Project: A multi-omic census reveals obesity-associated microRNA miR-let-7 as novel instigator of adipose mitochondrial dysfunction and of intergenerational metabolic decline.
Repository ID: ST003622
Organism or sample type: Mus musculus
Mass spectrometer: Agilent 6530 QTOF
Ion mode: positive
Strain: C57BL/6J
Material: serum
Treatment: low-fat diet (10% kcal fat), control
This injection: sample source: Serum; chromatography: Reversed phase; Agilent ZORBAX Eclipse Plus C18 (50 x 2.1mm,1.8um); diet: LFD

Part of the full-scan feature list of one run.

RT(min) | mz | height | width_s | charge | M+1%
7.30 | 417.299 | 1.5e3 | 50 | - | -
7.30 | 366.321 | 1.1e3 | 5 | - | -
7.30 | 182.191 | 9.8e2 | 21 | - | -
7.31 | 917.391 | 1.1e3 | 3 | - | -
7.31 | 509.282 | 7.7e2 | 7 | - | -
7.31 | 327.247 | 9.6e2 | 5 | - | -
7.31 | 501.167 | 8.2e2 | 7 | - | -
7.31 | 678.476 | 7.9e2 | 13 | - | -
7.32 | 406.203 | 1.6e3 | 34 | - | -
7.32 | 391.283 | 8.6e2 | 15 | - | -
7.32 | 276.167 | 8.5e2 | 4 | - | -
7.32 | 331.213 | 7.6e2 | 2 | - | -
7.32 | 332.208 | 7.2e2 | 5 | - | -
7.32 | 195.123 | 7.1e2 | 8 | - | -
7.32 | 480.239 | 1.1e3 | 4 | 1 | 50
7.32 | 257.302 | 8.7e2 | 5 | - | -
7.32 | 143.958 | 8.0e2 | 8 | - | -
7.32 | 294.183 | 7.1e2 | 5 | - | -
7.33 | 271.152 | 8.5e2 | 14 | - | -
7.33 | 860.608 | 1.9e3 | 7 | - | -
7.33 | 407.219 | 8.9e2 | 1 | - | -
7.35 | 896.468 | 1.2e3 | 6 | 1 | 59
7.35 | 379.263 | 9.2e2 | 8 | - | -
7.35 | 978.608 | 8.9e2 | 5 | 1 | 74
7.35 | 497.348 | 8.2e2 | 2 | - | -
7.35 | 901.421 | 2.8e3 | 6 | 1 | 56
7.35 | 917.400 | 1.1e3 | 6 | 1 | 64
7.35 | 897.462 | 7.2e2 | 4 | - | -
7.36 | 455.313 | 9.7e2 | 5 | - | -
7.36 | 422.323 | 1.4e3 | 15 | - | -
7.37 | 443.303 | 1.7e3 | 6 | - | -
7.37 | 407.210 | 8.9e2 | 3 | - | -
7.37 | 497.343 | 8.1e2 | 2 | - | -
7.37 | 150.025 | 7.3e2 | 5 | - | -
7.38 | 319.226 | 1.2e3 | 7 | 1 | 27
7.38 | 273.166 | 7.6e2 | 4 | - | -
7.38 | 894.487 | 7.5e2 | 5 | - | -
7.38 | 341.280 | 7.4e2 | 3 | - | -
7.38 | 861.617 | 7.0e2 | 5 | - | -
7.38 | 434.334 | 1.9e3 | 12 | - | -
7.38 | 458.283 | 1.2e3 | 3 | - | -
7.38 | 270.241 | 1.1e3 | 2 | - | -
7.38 | 128.150 | 1.1e3 | 7 | - | -
7.39 | 371.275 | 8.7e2 | 3 | - | -
7.39 | 332.325 | 7.3e2 | 6 | - | -
7.40 | 369.126 | 2.3e3 | 2 | - | -
7.40 | 544.339 | 2.7e3 | 10 | 1 | 39
7.40 | 898.608 | 9.8e2 | 4 | - | -
7.41 | 455.306 | 1.1e3 | 6 | 1 | 43
7.41 | 434.337 | 1.7e3 | 5 | - | -
7.41 | 276.167 | 1.0e3 | 4 | - | -
7.41 | 426.318 | 7.4e2 | 2 | - | -
7.42 | 430.915 | 8.6e2 | 11 | - | -
7.42 | 899.601 | 7.1e2 | 3 | - | -
7.42 | 294.176 | 7.1e2 | 3 | - | -
7.42 | 405.296 | 7.1e2 | 10 | - | -
7.43 | 854.583 | 3.8e3 | 3 | 1 | 46
7.43 | 860.601 | 2.3e3 | 8 | - | -
7.43 | 634.452 | 1.1e3 | 2 | - | -
7.43 | 352.335 | 8.4e2 | 6 | - | -
7.43 | 257.303 | 7.7e2 | 5 | - | -
7.43 | 124.089 | 7.1e2 | 13 | - | -
7.44 | 815.512 | 3.2e3 | 3 | 1 | 47
7.44 | 64.082 | 9.7e2 | 17 | - | -
7.44 | 150.028 | 7.3e2 | 7 | - | -
7.45 | 831.485 | 1.2e3 | 5 | - | -
7.46 | 478.293 | 1.1e3 | 3 | - | -
7.46 | 771.486 | 3.6e3 | 4 | 1 | 42
7.46 | 560.375 | 8.0e2 | 2 | - | -
7.46 | 352.339 | 7.7e2 | 3 | - | -
7.47 | 787.461 | 1.9e3 | 3 | 1 | 50
7.47 | 145.077 | 1.3e3 | 4 | - | -
7.47 | 894.491 | 1.2e3 | 2 | - | -
7.47 | 483.245 | 9.0e2 | 3 | - | -
7.47 | 478.288 | 7.2e2 | 5 | - | -
7.47 | 727.460 | 3.4e3 | 3 | 1 | 46
7.47 | 145.116 | 8.9e2 | 3 | - | -
7.48 | 743.434 | 1.5e3 | 4 | 1 | 61
7.48 | 379.260 | 1.0e3 | 10 | - | -
7.48 | 178.124 | 7.8e2 | 12 | - | -
7.48 | 263.076 | 7.7e2 | 8 | - | -
7.48 | 516.348 | 7.7e2 | 2 | - | -
7.48 | 501.166 | 9.0e2 | 10 | - | -
7.49 | 391.288 | 8.9e2 | 4 | - | -
7.49 | 167.031 | 7.9e2 | 3 | - | -
7.49 | 368.423 | 7.2e2 | 10 | - | -
7.49 | 683.434 | 2.7e3 | 4 | 1 | 45
7.49 | 699.408 | 1.4e3 | 3 | 1 | 39
7.49 | 480.234 | 1.3e3 | 2 | - | -
7.49 | 339.272 | 8.1e2 | 11 | - | -
7.49 | 458.334 | 7.9e2 | 2 | - | -
7.49 | 502.369 | 7.1e2 | 2 | - | -
7.50 | 546.395 | 1.3e3 | 3 | - | -
7.50 | 854.586 | 1.1e3 | 5 | - | -
7.50 | 261.132 | 9.8e2 | 17 | - | -
7.51 | 406.205 | 1.5e3 | 17 | - | -
7.51 | 182.189 | 1.3e3 | 18 | - | -
7.51 | 100.156 | 1.2e3 | 5 | - | -
7.51 | 472.324 | 9.3e2 | 2 | - | -
7.51 | 639.407 | 2.1e3 | 4 | 1 | 37
7.51 | 341.282 | 1.4e3 | 6 | - | -
7.51 | 383.203 | 9.4e2 | 5 | - | -
7.51 | 655.376 | 9.2e2 | 4 | - | -
7.51 | 442.184 | 8.8e2 | 2 | - | -
7.51 | 263.080 | 7.7e2 | 2 | - | -
7.51 | 100.183 | 7.5e2 | 3 | - | -
7.51 | 294.181 | 7.3e2 | 6 | - | -
7.52 | 441.191 | 2.4e3 | 2 | - | -
7.52 | 655.386 | 1.0e3 | 3 | - | -
7.52 | 591.426 | 1.8e3 | 4 | - | -
7.52 | 329.166 | 1.3e3 | 2 | - | -
7.52 | 611.356 | 8.9e2 | 3 | - | -
7.53 | 943.991 | 2.4e3 | 103 | - | -
7.53 | 428.302 | 1.3e3 | 3 | - | -
7.53 | 595.383 | 1.6e3 | 3 | 1 | 41
7.53 | 901.438 | 9.4e2 | 3 | - | -
7.53 | 1036.648 | 7.7e2 | 5 | 1 | 59
7.53 | 567.327 | 7.1e2 | 4 | - | -
7.54 | 342.374 | 1.4e3 | 40 | 1 | 33
7.54 | 455.309 | 8.4e2 | 4 | - | -
7.54 | 551.355 | 2.0e3 | 3 | 1 | 41
7.55 | 426.307 | 7.9e2 | 3 | - | -
7.55 | 145.115 | 7.6e2 | 4 | - | -
7.56 | 502.373 | 4.0e3 | 3 | 1 | 31
7.56 | 375.249 | 3.4e3 | 3 | 1 | 35
7.56 | 370.293 | 2.9e3 | 3 | 1 | 40
7.56 | 507.331 | 2.9e3 | 4 | - | -
7.56 | 375.252 | 3.6e3 | 2 | 1 | 33
7.56 | 414.321 | 3.6e3 | 3 | - | -
7.56 | 415.319 | 1.4e3 | 4 | - | -
7.56 | 683.429 | 1.1e3 | 7 | - | -
7.56 | 479.281 | 8.7e2 | 3 | - | -
7.56 | 195.123 | 7.1e2 | 2 | - | -
7.57 | 463.302 | 3.9e3 | 3 | 1 | 35
7.57 | 383.197 | 8.3e2 | 2 | - | -
7.57 | 448.352 | 7.1e2 | 6 | - | -
7.57 | 128.152 | 7.0e2 | 6 | - | -
7.57 | 227.125 | 1.8e3 | 26 | - | -
7.57 | 435.248 | 9.9e2 | 3 | - | -
7.57 | 64.082 | 8.9e2 | 3 | - | -
7.57 | 116.110 | 7.2e2 | 2 | - | -
7.58 | 340.359 | 2.0e3 | 26 | - | -
7.58 | 158.155 | 8.2e2 | 15 | - | -
7.59 | 229.275 | 8.0e2 | 6 | - | -
7.61 | 844.517 | 1.1e3 | 5 | 1 | 57
7.61 | 430.914 | 8.8e2 | 12 | - | -
7.61 | 122.095 | 1.4e3 | 3 | - | -
7.61 | 861.610 | 8.8e2 | 24 | - | -
7.61 | 997.692 | 7.6e2 | 39 | - | -
7.62 | 391.283 | 1.0e3 | 10 | - | -
7.62 | 800.490 | 9.8e2 | 5 | 1 | 51
7.62 | 380.328 | 7.2e2 | 4 | - | -
7.62 | 380.337 | 9.6e2 | 7 | - | -
7.62 | 339.271 | 7.6e2 | 8 | - | -
7.63 | 422.327 | 1.9e3 | 9 | - | -
7.63 | 121.171 | 1.2e3 | 12 | - | -
7.63 | 385.284 | 8.4e2 | 2 | - | -
7.65 | 228.269 | 3.8e3 | 38 | - | -
7.65 | 901.439 | 1.4e3 | 2 | - | -
7.65 | 114.069 | 1.1e3 | 9 | - | -
7.65 | 158.964 | 1.3e3 | 15 | - | -
7.65 | 756.464 | 1.0e3 | 3 | 1 | 57
7.66 | 457.274 | 4.0e3 | 65 | - | -
7.66 | 480.236 | 1.3e3 | 8 | - | -
7.66 | 399.215 | 1.2e3 | 6 | - | -
7.66 | 339.276 | 8.6e2 | 3 | - | -
7.66 | 124.086 | 7.4e2 | 19 | - | -
7.67 | 294.181 | 8.5e2 | 7 | - | -
7.67 | 455.304 | 9.7e2 | 8 | - | -
7.67 | 712.442 | 8.2e2 | 4 | - | -
7.68 | 261.128 | 1.0e3 | 4 | - | -
7.68 | 294.940 | 7.2e2 | 10 | - | -
7.68 | 501.171 | 7.2e2 | 3 | - | -
7.68 | 147.078 | 7.2e2 | 15 | - | -
7.68 | 459.278 | 7.0e2 | 4 | - | -
7.68 | 703.511 | 6.9e2 | 2 | - | -
7.68 | 447.346 | 1.7e3 | 41 | 1 | 36
7.68 | 122.091 | 1.5e3 | 4 | - | -
7.68 | 501.164 | 8.5e2 | 11 | - | -
7.69 | 522.596 | 7.3e2 | 10 | - | -
7.69 | 256.298 | 3.4e3 | 4 | - | -
7.70 | 915.415 | 3.1e3 | 3 | 1 | 63
7.71 | 145.077 | 1.3e3 | 6 | - | -
7.72 | 480.240 | 8.8e2 | 8 | 1 | 49
7.72 | 167.035 | 7.6e2 | 16 | - | -
7.72 | 441.521 | 7.3e2 | 4 | - | -
7.72 | 143.958 | 7.2e2 | 3 | - | -
7.72 | 65.019 | 9.5e2 | 17 | - | -
7.73 | 90.977 | 2.4e3 | 65 | - | -
7.73 | 217.105 | 1.3e3 | 10 | - | -
7.73 | 448.345 | 7.7e2 | 6 | - | -
7.74 | 383.200 | 7.2e2 | 4 | - | -
7.74 | 663.451 | 7.6e2 | 7 | 1 | 51
7.75 | 122.092 | 1.3e3 | 15 | - | -
7.75 | 182.193 | 9.5e2 | 5 | - | -
7.75 | 362.928 | 7.8e2 | 23 | - | -
7.75 | 147.985 | 7.5e2 | 7 | - | -
7.75 | 100.156 | 1.3e3 | 12 | - | -
7.75 | 471.272 | 9.6e2 | 6 | - | -
7.76 | 257.303 | 1.0e3 | 17 | - | -
